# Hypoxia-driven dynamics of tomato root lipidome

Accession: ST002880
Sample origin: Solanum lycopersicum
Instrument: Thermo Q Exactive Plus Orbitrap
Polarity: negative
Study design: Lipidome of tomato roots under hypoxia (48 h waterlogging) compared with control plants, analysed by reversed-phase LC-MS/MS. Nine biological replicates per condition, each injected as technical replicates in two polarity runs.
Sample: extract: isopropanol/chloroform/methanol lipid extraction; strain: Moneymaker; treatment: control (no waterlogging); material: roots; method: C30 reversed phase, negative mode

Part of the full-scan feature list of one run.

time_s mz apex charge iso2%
61 379.161 1.3e5 - -
61 281.140 1.3e5 - -
61 143.070 1.3e5 - -
61 267.124 1.3e5 - -
61 219.123 1.2e5 - -
61 317.161 1.2e5 - -
61 273.134 1.2e5 - -
61 243.087 1.2e5 - -
61 311.150 1.2e5 - -
61 285.171 1.2e5 - -
61 335.161 9.9e4 - -
61 247.119 9.7e4 - -
61 155.070 9.7e4 - -
61 273.171 9.3e4 - -
61 357.192 9.2e4 - -
61 122.023 9.2e4 - -
62 251.017 4.2e5 - -
62 229.144 3.8e5 - -
62 295.155 3.0e5 - -
62 152.034 2.7e5 - -
62 513.119 2.3e5 - -
62 303.145 2.2e5 - -
62 346.076 2.1e5 - -
62 318.042 2.1e5 - -
62 231.160 1.8e5 - -
62 315.181 1.8e5 - -
62 273.044 1.7e5 - -
62 225.056 1.4e5 - -
62 255.160 1.4e5 - -
62 115.075 1.3e5 - -
62 196.854 1.3e5 - -
62 160.934 1.2e5 - -
62 171.946 1.2e5 - -
62 158.969 1.1e5 - -
62 159.039 9.7e4 - -
62 321.171 8.9e4 - -
64 131.914 4.2e5 - -
64 251.903 3.2e5 - -
64 271.028 3.1e5 - -
64 316.026 2.6e5 - -
64 231.931 2.1e5 - -
64 196.931 2.0e5 - -
64 199.882 2.0e5 - -
64 363.166 1.9e5 - -
64 195.926 1.7e5 - -
64 185.117 1.5e5 - -
64 199.133 1.4e5 - -
64 198.884 1.2e5 - -
64 166.050 1.1e5 - -
66 101.940 1.6e5 - -
67 193.086 3.8e5 - -
67 393.101 3.7e5 - -
67 243.160 3.3e5 - -
67 392.093 2.9e5 - -
67 299.150 2.1e5 - -
67 391.143 2.0e5 - -
67 141.091 1.5e5 - -
67 423.164 1.2e5 - -
67 307.191 1.2e5 - -
67 361.163 1.0e5 - -
67 277.145 1.0e5 - -
67 283.191 9.8e4 - -
67 281.176 9.0e4 - -
67 331.176 8.8e4 - -
67 211.133 8.6e4 - -
67 469.153 7.4e4 - -
69 571.254 2.8e5 - -
69 575.325 2.4e5 - -
69 257.175 2.2e5 - -
69 435.224 2.0e5 - -
69 223.134 1.8e5 - -
69 325.166 1.7e5 - -
69 207.138 1.7e5 - -
69 343.213 1.6e5 - -
69 318.192 1.4e5 - -
69 285.207 1.2e5 - -
69 287.223 1.2e5 - -
69 360.276 1.2e5 - -
69 265.112 1.1e5 - -
69 213.149 9.6e4 - -
69 269.176 9.2e4 - -
69 297.207 7.3e4 - -
70 349.109 3.3e5 - -
70 313.238 3.1e5 - -
70 137.891 3.1e5 - -
70 201.149 3.0e5 - -
70 414.076 2.9e5 - -
70 577.378 2.7e5 - -
70 194.081 2.5e5 - -
70 413.078 2.3e5 - -
70 575.362 1.9e5 - -
70 209.154 1.6e5 - -
70 341.161 1.5e5 - -
70 357.228 1.4e5 - -
70 271.191 1.4e5 - -
70 439.064 1.4e5 - -
70 215.165 1.3e5 - -
70 195.138 1.3e5 - -
70 329.161 1.1e5 - -
70 293.337 1.0e5 - -
